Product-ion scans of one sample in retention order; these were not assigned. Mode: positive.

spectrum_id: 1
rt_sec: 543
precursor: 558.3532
m/e;INTENSITY
176.080;2
202.060;2
218.129;8
220.072;5
262.118;100
263.122;11
558.352;23
//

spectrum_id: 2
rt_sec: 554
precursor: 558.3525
m/e;INTENSITY
147.115;3
176.082;5
218.130;8
220.072;9
225.219;5
262.117;100
263.121;15
291.192;30
299.258;5
558.351;22
//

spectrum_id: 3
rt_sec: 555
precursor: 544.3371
m/e;INTENSITY
176.081;4
217.098;6
218.127;9
220.070;10
225.221;4
251.199;6
262.118;100
263.121;17
299.258;7
544.337;15
//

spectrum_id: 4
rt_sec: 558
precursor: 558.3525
m/e;INTENSITY
176.081;4
218.129;7
220.071;5
234.124;3
244.107;2
262.118;100
263.121;15
291.194;5
558.354;23
//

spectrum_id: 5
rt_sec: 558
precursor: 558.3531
m/e;INTENSITY
176.082;2
217.096;3
218.129;8
220.071;9
262.118;100
263.121;11
291.196;2
313.273;3
558.352;20
//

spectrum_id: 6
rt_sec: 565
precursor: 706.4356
m/e;INTENSITY
227.128;10
245.137;5
251.200;23
259.153;49
260.156;5
325.237;58
326.241;10
495.331;10
509.346;100
510.349;23
//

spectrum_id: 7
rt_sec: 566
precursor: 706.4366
m/e;INTENSITY
203.126;7
227.127;19
251.200;34
259.153;43
260.156;7
325.237;67
326.241;8
495.329;6
509.347;100
510.350;29
//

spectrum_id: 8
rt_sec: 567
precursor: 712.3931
m/e;INTENSITY
311.256;12
313.273;12
315.189;10
509.270;17
531.306;8
533.391;8
712.394;100
//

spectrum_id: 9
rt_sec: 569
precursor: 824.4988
m/e;INTENSITY
170.117;9
244.153;17
313.273;27
314.276;4
482.383;100
483.387;27
484.387;3
500.394;4
//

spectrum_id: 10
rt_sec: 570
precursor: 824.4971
m/e;INTENSITY
170.116;8
244.154;16
313.273;22
314.277;4
482.383;100
483.386;23
500.394;5
//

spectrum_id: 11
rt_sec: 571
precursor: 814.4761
m/e;INTENSITY
199.095;19
217.106;57
218.109;4
313.273;100
314.277;13
455.336;60
456.339;16
//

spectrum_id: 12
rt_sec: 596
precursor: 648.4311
m/e;INTENSITY
156.101;47
157.105;5
174.112;16
230.137;26
313.273;72
314.276;14
351.251;19
468.367;100
469.369;25
470.375;3
//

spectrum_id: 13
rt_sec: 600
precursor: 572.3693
m/e;INTENSITY
217.096;3
218.128;15
220.071;5
234.122;6
239.236;15
262.118;100
263.121;17
313.272;27
515.316;8
572.367;22
//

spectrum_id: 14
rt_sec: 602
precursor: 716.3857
m/e;INTENSITY
199.096;20
217.106;68
218.110;5
239.235;7
313.273;100
314.276;14
425.113;10
455.335;81
456.339;13
539.291;7
//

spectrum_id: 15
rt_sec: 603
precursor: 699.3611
m/e;INTENSITY
161.081;6
199.095;18
217.106;59
239.236;7
313.272;100
314.276;11
425.107;7
455.335;47
456.339;12
539.287;7
//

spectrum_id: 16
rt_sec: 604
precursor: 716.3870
m/e;INTENSITY
199.097;14
217.106;72
224.130;5
313.273;100
314.277;17
421.261;6
425.104;8
455.337;55
456.337;10
536.393;7
//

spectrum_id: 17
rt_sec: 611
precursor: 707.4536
m/e;INTENSITY
253.143;3
271.154;7
289.163;6
305.208;11
313.273;14
365.193;3
425.213;100
426.218;17
527.392;7
//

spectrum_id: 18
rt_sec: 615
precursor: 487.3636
m/e;INTENSITY
155.009;18
157.084;3
173.020;8
213.113;4
231.123;3
239.236;4
257.248;3
313.273;100
314.277;34
315.281;3
//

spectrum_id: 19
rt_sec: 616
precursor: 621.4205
m/e;INTENSITY
185.116;2
203.128;27
204.131;4
239.236;9
257.246;2
313.273;100
314.277;19
315.280;2
441.356;44
442.360;11
//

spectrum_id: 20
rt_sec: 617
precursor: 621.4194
m/e;INTENSITY
149.133;4
185.117;4
203.126;31
239.236;9
313.273;100
314.277;15
441.357;34
442.360;13
//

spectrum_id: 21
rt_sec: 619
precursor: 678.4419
m/e;INTENSITY
151.075;4
169.086;7
187.096;9
243.122;60
244.127;6
313.273;58
314.278;10
481.352;100
482.355;26
483.359;2
//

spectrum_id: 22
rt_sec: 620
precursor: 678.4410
m/e;INTENSITY
187.095;13
227.127;45
243.123;58
244.126;10
245.137;46
313.273;100
314.278;19
481.352;77
482.356;27
483.367;42
//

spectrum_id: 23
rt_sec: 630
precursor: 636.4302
m/e;INTENSITY
171.099;3
201.111;54
202.115;6
239.236;7
313.273;100
314.277;21
439.341;80
440.344;20
455.372;7
456.375;6
//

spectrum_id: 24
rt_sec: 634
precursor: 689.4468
m/e;INTENSITY
151.111;19
253.143;71
254.146;10
271.153;61
272.157;9
313.273;58
314.278;9
496.435;14
509.383;100
510.385;36
//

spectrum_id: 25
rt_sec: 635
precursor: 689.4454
m/e;INTENSITY
151.111;23
253.143;78
254.146;9
271.153;62
313.273;45
314.278;9
496.437;21
497.440;9
509.382;100
510.384;25
//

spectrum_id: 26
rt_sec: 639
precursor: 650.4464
m/e;INTENSITY
159.102;6
215.127;71
216.130;9
239.235;3
313.273;100
314.277;16
453.357;85
454.360;24
455.365;2
//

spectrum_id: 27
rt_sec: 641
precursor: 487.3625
m/e;INTENSITY
153.089;4
175.098;3
231.121;2
280.232;3
313.273;29
314.278;4
487.359;100
//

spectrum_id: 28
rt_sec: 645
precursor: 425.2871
m/e;INTENSITY
149.023;15
150.025;3
167.034;1
167.102;1
425.287;100
//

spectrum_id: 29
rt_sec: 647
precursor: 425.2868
m/e;INTENSITY
149.023;22
150.025;4
153.093;2
167.032;3
425.286;100
//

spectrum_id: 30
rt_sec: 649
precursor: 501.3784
m/e;INTENSITY
157.084;17
170.117;7
175.096;19
189.112;20
213.112;9
239.236;10
245.138;24
257.246;9
313.274;100
314.277;22
//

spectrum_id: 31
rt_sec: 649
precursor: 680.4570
m/e;INTENSITY
189.112;6
213.111;4
245.138;43
246.140;3
313.273;100
314.277;19
315.279;3
481.387;2
483.367;49
484.371;14
//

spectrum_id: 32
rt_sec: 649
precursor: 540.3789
m/e;INTENSITY
176.083;2
202.059;3
217.097;5
218.128;8
220.072;8
234.122;5
244.108;3
262.118;100
263.121;11
540.376;11
//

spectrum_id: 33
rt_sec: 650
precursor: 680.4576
m/e;INTENSITY
169.120;5
243.158;24
244.164;6
245.138;22
313.272;100
314.277;14
481.387;17
482.394;7
483.368;27
484.379;5
//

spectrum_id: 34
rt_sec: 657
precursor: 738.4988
m/e;INTENSITY
189.111;2
203.128;4
227.127;4
259.154;56
260.157;6
313.273;100
314.277;16
483.370;2
497.383;48
498.386;15
//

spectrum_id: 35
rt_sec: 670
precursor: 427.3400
m/e;INTENSITY
149.021;5
150.027;4
165.090;4
279.232;5
425.287;21
425.325;4
427.339;100
//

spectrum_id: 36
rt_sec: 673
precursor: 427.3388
m/e;INTENSITY
163.146;4
425.288;13
427.338;100
//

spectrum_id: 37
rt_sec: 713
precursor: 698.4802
m/e;INTENSITY
522.448;18
698.479;100
//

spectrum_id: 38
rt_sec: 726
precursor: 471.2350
m/e;INTENSITY
162.998;20
235.022;5
351.286;4
469.387;6
471.236;100
//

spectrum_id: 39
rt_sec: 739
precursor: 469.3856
m/e;INTENSITY
162.999;15
235.021;2
371.163;2
469.386;100
//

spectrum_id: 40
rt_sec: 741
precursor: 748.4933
m/e;INTENSITY
360.963;3
510.487;19
523.368;3
528.498;14
748.493;100
//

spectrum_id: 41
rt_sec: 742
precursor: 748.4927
m/e;INTENSITY
510.487;16
528.499;18
529.505;4
748.493;100
//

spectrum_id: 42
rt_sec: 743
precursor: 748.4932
m/e;INTENSITY
327.955;2
510.488;16
511.487;2
528.497;8
529.501;5
748.493;100
//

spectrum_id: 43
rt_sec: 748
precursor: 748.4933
m/e;INTENSITY
244.224;2
510.486;14
528.496;16
529.500;3
691.362;3
748.492;100
//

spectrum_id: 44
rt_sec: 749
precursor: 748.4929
m/e;INTENSITY
303.005;3
510.488;12
528.499;17
529.501;4
730.478;3
748.493;100
//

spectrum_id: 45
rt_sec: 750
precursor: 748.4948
m/e;INTENSITY
510.489;11
523.362;4
528.497;18
730.480;4
748.492;100
//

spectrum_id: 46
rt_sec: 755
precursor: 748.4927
m/e;INTENSITY
244.230;3
327.952;3
510.488;14
523.356;5
528.495;17
529.500;5
748.492;100
//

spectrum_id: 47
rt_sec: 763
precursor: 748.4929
m/e;INTENSITY
510.489;17
521.347;4
523.363;6
524.362;5
528.500;13
748.491;100
//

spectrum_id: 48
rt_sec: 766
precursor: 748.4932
m/e;INTENSITY
303.007;5
360.964;4
510.484;14
511.488;4
523.360;5
528.496;9
529.498;5
748.490;100
//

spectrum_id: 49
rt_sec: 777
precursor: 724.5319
m/e;INTENSITY
303.004;3
362.873;2
496.373;3
550.479;3
685.437;2
724.532;100
//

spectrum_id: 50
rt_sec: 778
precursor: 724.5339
m/e;INTENSITY
499.318;3
550.476;7
551.479;4
724.532;100
//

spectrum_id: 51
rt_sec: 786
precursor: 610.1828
m/e;INTENSITY
167.055;9
239.094;32
281.051;11
285.009;22
299.061;25
355.069;100
356.069;28
357.068;9
373.080;12
418.995;11
//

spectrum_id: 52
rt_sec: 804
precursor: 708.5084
m/e;INTENSITY
479.327;5
495.262;11
496.267;6
551.329;50
552.329;6
607.388;100
608.394;31
609.401;5
663.451;70
664.456;20
//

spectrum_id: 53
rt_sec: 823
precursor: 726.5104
m/e;INTENSITY
229.144;5
313.270;6
467.372;10
499.321;6
685.434;29
686.442;11
726.510;100
//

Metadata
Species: Synechococcus sp.
Instrument: maXis
Preparation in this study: Seawater DOM extracted on PPL cartridges, mixed with Synechococcus extract at set ratios, dried, redissolved in 200 uL 50% methanol; C18 UHPLC, water/acetonitrile 0.1% formic acid gradient, positive mode DDA on maXis.
Run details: method: positive mode, MS2, maXis; material: algae extract only (Synechococcus); extract: PPL solid phase extract in 50% methanol
Title: DOM LCMS Interlab Ring Trial - Lab 10
Accession: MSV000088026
